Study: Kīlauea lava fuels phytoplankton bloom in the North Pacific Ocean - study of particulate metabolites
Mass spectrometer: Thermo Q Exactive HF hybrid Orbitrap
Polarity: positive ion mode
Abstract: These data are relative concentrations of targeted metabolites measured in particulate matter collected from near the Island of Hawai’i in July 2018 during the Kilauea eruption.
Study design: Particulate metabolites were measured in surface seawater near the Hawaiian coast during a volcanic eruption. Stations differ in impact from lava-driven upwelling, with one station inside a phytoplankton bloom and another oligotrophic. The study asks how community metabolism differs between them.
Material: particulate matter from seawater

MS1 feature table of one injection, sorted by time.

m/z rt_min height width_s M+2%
352.2483 9.29 4.7e4 5 -
415.2116 9.30 9.8e4 2 -
102.0274 9.30 8.5e4 4 -
102.0410 9.30 8.4e4 12 -
357.2037 9.30 6.0e4 2 -
299.2006 9.31 1.8e5 3 -
317.2112 9.32 1.5e5 4 -
333.2061 9.33 1.1e5 3 -
141.0139 9.33 9.7e4 300 -
140.0212 9.34 5.1e5 452 -
269.2112 9.34 4.9e4 3 -
188.5634 9.35 1.7e5 2 -
321.2426 9.35 4.8e5 3 -
94.5460 9.35 1.3e5 10 -
95.0496 9.36 1.7e5 7 -
303.2320 9.36 6.2e4 4 -
222.6046 9.36 6.0e4 8 -
272.2585 9.37 9.1e5 4 -
254.2479 9.37 9.7e4 3 -
200.2373 9.37 5.2e4 4 -
102.0917 9.38 7.2e4 6 -
156.9906 9.39 1.9e5 4 -
273.1849 9.39 1.3e5 3 -
95.0496 9.39 1.7e5 1 -
307.2268 9.39 1.4e5 3 -
289.2162 9.39 6.4e4 3 -
111.0920 9.40 4.4e4 5 -
243.1956 9.40 7.5e4 3 -
183.9883 9.40 4.5e4 4 -
188.5634 9.41 1.9e5 4 -
209.0767 9.41 9.0e4 11 -
123.0405 9.43 6.4e5 29 -
95.0496 9.44 1.7e5 5 -
335.2217 9.44 6.1e4 4 -
188.5634 9.44 1.8e5 2 -
94.5463 9.44 1.4e5 5 -
102.0916 9.44 6.4e4 2 -
333.2060 9.45 4.6e5 3 -
315.1956 9.45 2.0e5 3 -
325.2162 9.45 6.0e4 4 -
449.1233 9.45 4.7e4 6 -
111.0206 9.45 4.5e5 9 -
156.9906 9.46 1.6e5 3 -
288.2533 9.46 1.5e5 4 -
251.2006 9.46 8.1e4 3 -
355.1880 9.46 4.5e4 3 -
265.1799 9.46 1.3e5 3 -
247.1696 9.46 6.0e4 2 -
177.1274 9.46 5.6e4 3 -
355.2267 9.49 5.0e4 2 -
288.2897 9.50 4.7e4 3 -
156.9906 9.50 1.6e5 3 -
303.2319 9.50 1.1e5 3 -
331.0222 9.50 6.3e4 3 -
103.5323 9.50 5.1e4 3 -
111.0205 9.51 4.3e5 5 -
321.2425 9.51 4.2e5 3 -
94.5466 9.51 1.4e5 6 -
332.0145 9.51 5.5e4 6 -
323.2217 9.51 4.6e4 3 -
102.0274 9.51 6.9e4 5 -
188.5634 9.52 2.1e5 8 -
102.0916 9.52 6.3e4 3 -
156.9905 9.53 1.6e5 1 -
219.1091 9.55 1.1e5 2 -
352.2482 9.55 8.5e4 3 -
275.2006 9.55 8.1e4 3 -
357.2035 9.55 7.5e4 3 -
222.6067 9.55 5.1e4 4 -
317.2111 9.55 7.3e5 3 -
299.2005 9.55 5.6e5 3 -
373.1686 9.55 7.8e4 3 -
358.2376 9.55 7.6e4 3 -
211.1692 9.55 4.4e4 7 -
335.2217 9.56 7.1e4 4 -
330.0187 9.56 4.2e5 4 -
156.9906 9.57 1.6e5 2 -
95.0496 9.57 1.4e5 8 -
333.2060 9.58 1.2e5 3 -
315.1955 9.58 4.8e4 3 -
119.0857 9.58 1.4e5 2 -
251.2005 9.58 8.7e4 5 -
222.6049 9.58 6.1e4 10 -
209.0767 9.59 9.2e4 5 -
135.0805 9.59 5.8e4 4 -
268.1094 9.59 4.8e4 3 -
460.2695 9.59 6.9e5 3 4
111.0205 9.59 4.5e5 3 -
437.1936 9.59 1.0e5 3 -
281.1383 9.59 8.6e4 3 -
297.2424 9.61 5.0e4 4 -
94.5460 9.61 1.6e5 7 -
197.0202 9.62 6.8e4 25 -
258.2791 9.63 1.9e5 4 -
188.5634 9.63 1.7e5 5 -
102.0410 9.63 1.1e5 5 -
251.1641 9.63 5.6e4 3 -
122.5562 9.63 5.6e4 4 -
144.9935 9.63 5.3e4 4 -
102.0276 9.64 7.3e4 3 -
